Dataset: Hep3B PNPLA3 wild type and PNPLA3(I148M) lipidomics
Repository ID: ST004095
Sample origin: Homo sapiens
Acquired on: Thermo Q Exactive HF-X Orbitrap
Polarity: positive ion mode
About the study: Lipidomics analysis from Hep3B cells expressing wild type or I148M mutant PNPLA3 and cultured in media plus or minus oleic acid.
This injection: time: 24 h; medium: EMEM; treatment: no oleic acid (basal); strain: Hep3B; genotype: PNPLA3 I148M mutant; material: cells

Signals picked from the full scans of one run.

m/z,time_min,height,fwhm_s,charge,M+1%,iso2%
1028.965,22.47,1.1e6,6,-,-,-
384.326,22.47,9.5e5,195,-,-,-
1005.956,22.47,8.0e5,10,1,35,-
681.595,22.47,5.7e5,187,-,-,-
663.629,22.49,2.8e6,6,1,54,-
1029.964,22.49,1.2e6,6,1,46,-
546.285,22.49,8.2e5,156,-,-,-
635.598,22.49,6.1e5,4,-,-,-
579.536,22.49,5.6e5,5,-,-,-
1881.774,22.49,5.5e5,4,1,119,80
941.851,22.50,6.4e6,6,1,74,24
800.728,22.50,5.2e6,6,1,73,-
992.921,22.50,3.7e6,6,1,67,27
957.825,22.50,2.1e6,4,1,63,28
551.503,22.50,1.7e6,4,1,36,-
710.681,22.50,1.4e6,5,1,52,-
1377.312,22.50,1.2e6,4,1,90,47
1403.329,22.50,1.0e6,4,1,102,44
906.885,22.50,7.4e5,6,1,67,-
703.654,22.50,6.8e5,154,1,28,-
684.662,22.50,6.0e5,6,-,-,-
1629.545,22.50,5.3e5,4,1,133,95
761.697,22.50,5.2e5,18,-,-,-
826.744,22.53,6.4e6,5,1,64,24
1002.943,22.53,5.3e6,12,1,72,34
880.870,22.55,5.2e5,5,1,70,-
1172.959,22.56,7.0e5,5,1,100,38
1066.974,22.56,6.4e5,13,-,-,-
1283.069,22.59,1.2e6,5,1,95,46
998.892,22.62,1.5e6,5,1,75,50
750.713,22.65,2.0e6,5,-,-,-
981.884,22.67,8.9e5,10,1,74,-
1417.343,22.67,7.7e5,4,1,97,55
946.915,22.67,5.8e5,9,-,-,-
1042.976,22.68,2.2e6,6,1,75,33
760.690,22.68,7.0e5,14,-,-,-
947.915,22.68,6.7e5,12,-,-,-
1263.188,22.70,1.3e6,6,1,108,55
920.901,22.72,4.1e6,6,1,66,23
647.634,22.72,7.9e5,7,1,52,-
955.867,22.73,5.7e5,5,1,70,-
1212.990,22.75,1.9e6,6,1,93,40
1436.312,22.76,2.1e6,6,1,120,61
1076.015,22.76,1.0e6,6,1,75,34
780.723,22.76,1.0e6,6,1,61,-
1414.334,22.76,7.1e5,5,1,105,50
257.226,22.76,5.7e5,6,-,-,-
894.885,22.78,4.2e6,6,1,62,22
621.619,22.78,2.0e6,6,1,49,-
1066.975,22.78,9.5e5,7,1,68,40
243.211,22.78,6.1e5,5,-,-,-
1457.376,22.79,1.9e6,6,1,114,76
1483.391,22.79,1.0e6,5,1,111,74
776.728,22.81,2.4e6,6,1,65,22
750.713,22.81,2.2e6,7,1,73,40
1018.964,22.86,4.1e6,14,1,30,-
1040.958,22.86,8.6e5,6,1,67,-
1021.913,22.86,8.1e5,13,1,68,26
802.743,22.87,1.5e6,6,1,71,19
995.898,22.89,3.0e6,7,1,70,26
1046.969,22.89,1.8e6,7,1,69,27
1011.869,22.89,8.9e5,7,1,77,40
828.758,22.92,6.4e5,6,1,67,-
726.691,22.93,7.6e5,44,-,-,-
1384.283,22.95,1.3e6,5,1,91,51
760.676,22.95,8.0e5,19,-,-,-
1362.303,22.95,7.3e5,4,1,83,49
969.883,22.97,3.5e6,7,1,66,25
1020.952,22.97,1.9e6,6,1,69,26
698.681,22.97,1.4e6,6,1,53,-
691.661,22.97,7.2e5,7,1,44,-
663.640,22.97,7.1e5,146,-,-,-
1031.976,22.97,6.9e5,15,-,-,-
1030.975,22.97,6.6e5,14,-,-,-
579.536,22.97,6.2e5,5,1,29,-
1645.574,22.97,5.7e5,5,1,114,79
1419.360,22.99,5.8e5,6,1,106,83
738.713,23.04,8.8e5,6,-,-,-
1459.391,23.04,6.2e5,5,1,93,59
978.942,23.07,5.2e5,7,-,-,-
1004.959,23.14,2.5e6,8,1,72,26
1331.250,23.18,1.9e6,6,1,112,59
1241.022,23.18,1.1e6,6,1,86,48
778.746,23.22,7.8e5,6,-,-,-
948.930,23.22,7.1e5,10,1,65,26
978.943,23.23,3.0e6,6,1,71,27
760.689,23.26,7.7e5,28,-,-,-
285.131,23.26,5.0e5,157,-,-,-
1044.990,23.29,1.3e6,14,1,78,-
922.916,23.29,1.3e6,6,1,67,23
1492.372,23.34,2.6e6,6,1,111,65
1470.396,23.34,8.9e5,5,1,112,58
257.226,23.34,5.6e5,6,-,-,-
779.740,23.36,1.4e6,7,1,54,17
1104.045,23.36,1.3e6,5,1,89,39
808.754,23.36,1.3e6,5,1,50,18
757.685,23.36,9.2e5,7,1,78,-
760.675,23.36,8.0e5,12,-,-,-
243.211,23.36,5.8e5,5,-,-,-
1514.438,23.37,1.0e6,7,1,86,53
